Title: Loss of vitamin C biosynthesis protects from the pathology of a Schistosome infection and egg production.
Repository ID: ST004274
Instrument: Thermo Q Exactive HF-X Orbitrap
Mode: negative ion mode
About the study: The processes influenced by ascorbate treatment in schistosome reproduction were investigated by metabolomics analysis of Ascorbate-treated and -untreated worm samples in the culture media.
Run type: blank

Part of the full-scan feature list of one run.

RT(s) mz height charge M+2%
76 195.103 7.4e5 - -
76 229.181 7.1e5 - -
76 239.165 6.4e5 - -
76 299.187 6.4e5 - -
76 273.135 5.6e5 - -
76 195.066 4.8e5 - -
76 284.975 4.8e5 - -
76 212.093 4.0e5 - -
76 164.072 4.0e5 - -
76 165.080 3.8e5 - -
77 96.970 1.3e6 - -
77 237.113 1.1e6 - -
77 483.152 1.1e6 - -
77 231.124 1.0e6 - -
77 238.109 9.8e5 - -
77 87.009 9.3e5 - -
77 302.985 8.9e5 - -
77 283.119 8.9e5 - -
77 125.097 8.7e5 - -
77 257.103 7.9e5 - -
77 167.071 7.5e5 - -
77 167.108 7.1e5 - -
77 259.119 6.3e5 - -
77 226.007 5.8e5 - -
77 217.145 5.6e5 - -
77 170.046 5.6e5 - -
77 355.074 5.1e5 - -
77 761.581 4.9e5 - -
77 301.166 4.8e5 - -
77 99.045 4.7e5 - -
77 287.223 4.7e5 - -
77 139.076 3.7e5 - -
77 181.087 2.9e5 - -
78 201.150 1.3e6 - -
78 211.098 1.0e6 - -
78 199.098 9.6e5 - -
78 243.124 8.8e5 - -
78 201.077 8.1e5 - -
78 506.325 8.1e5 - -
78 213.113 7.1e5 - -
78 270.208 7.0e5 - -
78 203.129 6.9e5 - -
78 200.093 6.1e5 - -
78 197.082 5.9e5 - -
78 99.008 5.7e5 - -
78 153.092 5.6e5 - -
78 217.108 4.9e5 - -
78 237.125 4.2e5 - -
78 180.067 4.1e5 - -
78 227.093 3.9e5 - -
78 213.077 3.8e5 - -
78 267.124 3.0e5 - -
79 215.093 1.4e6 - -
79 173.082 1.2e6 - -
79 224.166 1.2e6 - -
79 127.076 9.3e5 - -
79 186.056 8.9e5 - -
79 187.109 8.5e5 - -
79 217.119 8.5e5 - -
79 149.061 7.0e5 - -
79 227.140 6.8e5 - -
79 386.146 6.1e5 - -
79 183.103 5.7e5 - -
79 154.051 4.9e5 - -
79 159.066 4.6e5 - -
79 433.236 4.5e5 - -
79 131.035 4.5e5 - -
79 277.120 4.1e5 - -
79 483.252 4.0e5 - -
79 161.082 3.7e5 - -
79 602.346 3.4e5 - -
80 146.025 6.5e5 - -
80 244.130 1.9e5 - -
81 102.056 1.3e6 - -
81 169.098 1.2e6 - -
81 106.041 5.9e5 - -
81 179.056 3.3e5 - -
81 109.041 3.2e5 - -
81 201.025 2.7e5 - -
81 217.003 2.1e5 - -
81 161.046 2.1e5 - -
81 125.024 1.6e5 - -
81 127.051 1.4e5 - -
81 126.020 1.2e5 - -
81 125.036 1.1e5 - -
82 95.025 1.7e5 - -
82 233.105 1.6e5 - -
82 221.025 1.1e5 - -
82 101.042 8.6e4 - -
84 99.009 4.9e5 - -
84 140.035 1.2e5 - -
84 139.004 7.4e4 - -
84 192.103 5.7e4 - -
85 201.025 2.5e5 - -
85 113.024 2.4e5 - -
85 218.103 1.9e5 - -
85 94.030 1.4e5 - -
85 100.004 1.3e5 - -
85 126.056 9.1e4 - -
85 166.051 8.3e4 - -
85 144.045 7.8e4 - -
85 166.015 6.4e4 - -
85 203.023 5.7e4 - -
86 73.029 1.1e6 - -
86 98.025 6.3e5 - -
86 124.040 3.9e5 - -
86 74.025 2.6e5 - -
86 111.020 2.5e5 - -
86 153.031 1.1e5 - -
86 170.997 1.0e5 - -
86 89.026 9.7e4 - -
86 217.062 8.4e4 - -
86 110.036 6.5e4 - -
86 211.170 5.5e4 - -
87 114.020 2.7e5 - -
87 71.014 1.0e5 - -
87 144.067 8.7e4 - -
87 141.019 8.3e4 - -
87 83.050 5.8e4 - -
88 88.040 6.4e5 - -
88 123.009 1.1e5 - -
88 326.111 6.7e4 - -
88 283.279 4.7e4 - -
89 115.040 8.8e5 - -
89 255.227 2.4e5 - -
89 232.976 1.6e5 - -
89 174.992 5.2e4 - -
89 163.040 4.8e4 - -
90 181.009 2.4e5 - -
90 111.045 8.5e4 - -
90 154.015 7.7e4 - -
90 152.035 7.6e4 - -
90 344.958 6.8e4 - -
90 196.984 6.6e4 - -
90 234.976 5.5e4 - -
92 201.026 2.7e5 - -
92 255.160 1.8e5 - -
92 283.176 1.8e5 - -
92 260.967 1.2e5 - -
92 135.074 8.8e4 - -
92 141.013 6.9e4 - -
92 197.049 6.5e4 - -
92 105.962 6.3e4 - -
93 208.065 5.6e5 - -
93 307.112 4.0e5 1 -
93 196.065 1.9e5 - -
93 141.048 8.6e4 - -
93 232.979 7.5e4 - -
93 150.002 7.1e4 - -
93 163.004 6.9e4 - -
93 199.007 6.0e4 - -
93 194.906 5.6e4 - -
93 195.855 5.4e4 - -
93 328.985 5.2e4 - -
93 278.929 5.0e4 - -
94 246.981 1.7e5 - -
94 262.955 1.3e5 - -
94 105.019 1.0e5 - -
94 167.046 6.4e4 - -
94 203.104 6.1e4 - -
94 225.088 5.6e4 - -
94 193.087 5.4e4 - -
95 283.274 1.4e5 - -
95 158.970 1.1e5 - -
95 286.974 6.7e4 - -
96 170.833 8.4e5 - -
96 168.836 5.9e5 - -
96 138.020 2.8e5 - -
96 176.826 6.8e4 - -
96 210.041 5.3e4 - -
97 132.868 5.9e5 - -
97 172.830 4.6e5 - -
97 187.007 3.4e5 - -
97 134.865 3.2e5 - -
97 134.866 1.5e5 - -
97 172.832 1.4e5 - -
97 136.863 1.2e5 - -
97 174.827 9.4e4 - -
97 223.798 8.3e4 - -
97 318.922 5.4e4 - -
97 225.025 4.8e4 - -
98 302.948 8.7e4 - -
98 225.423 8.6e4 - -
98 234.981 7.8e4 - -
98 280.983 6.5e4 - -
98 368.919 6.2e4 - -
98 135.050 5.0e4 - -
100 101.062 2.0e5 - -
100 174.829 1.7e5 - -
100 112.004 1.0e5 - -
100 141.019 6.4e4 - -
100 270.216 6.3e4 - -
100 156.030 6.3e4 - -
100 384.894 5.3e4 - -
100 212.979 5.1e4 - -
101 169.877 5.5e4 - -
101 163.051 4.7e4 - -
102 112.052 9.2e4 - -
104 185.112 5.2e4 - -
105 212.075 2.5e5 - -
